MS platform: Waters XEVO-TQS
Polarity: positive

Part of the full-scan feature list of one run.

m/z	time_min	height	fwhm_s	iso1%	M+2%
121.302	2.66	3.4e6	33	-	-
140.951	2.66	3.2e6	8	-	-
99.796	2.66	2.6e6	4	-	-
227.166	2.67	3.7e6	22	-	-
116.117	2.67	3.6e6	27	-	-
99.732	2.67	3.3e6	8	-	-
97.684	2.67	3.0e6	7	-	-
128.278	2.67	3.0e6	10	-	-
143.768	2.67	2.9e6	13	-	-
226.782	2.67	2.5e6	5	-	-
144.536	2.69	3.7e6	7	-	-
199.196	2.69	3.3e6	7	-	-
227.230	2.69	3.0e6	6	-	-
74.322	2.69	2.8e6	12	-	-
143.639	2.71	3.3e6	10	-	-
161.433	2.72	3.6e6	22	-	-
129.942	2.72	3.5e6	6	-	-
130.134	2.72	3.0e6	17	-	-
150.040	2.72	2.7e6	9	-	-
282.595	2.74	3.5e6	17	-	-
283.235	2.74	3.2e6	10	-	-
133.207	2.76	3.6e6	12	-	-
161.497	2.76	3.5e6	16	-	-
159.257	2.76	3.3e6	8	-	-
150.104	2.76	3.0e6	6	-	-
96.276	2.76	2.6e6	6	-	-
282.659	2.77	3.6e6	5	-	-
164.249	2.77	3.4e6	9	-	-
87.955	2.77	3.4e6	8	-	-
140.695	2.77	2.9e6	10	-	-
165.273	2.79	3.8e6	36	-	-
156.889	2.79	3.7e6	9	-	-
115.797	2.79	3.5e6	16	-	-
115.669	2.79	3.3e6	8	-	-
199.388	2.79	3.2e6	35	-	-
193.243	2.79	3.1e6	10	-	-
87.891	2.79	3.0e6	9	-	-
301.220	2.81	2.9e6	12	-	-
129.814	2.81	2.7e6	10	-	-
85.075	2.82	3.8e6	7	-	-
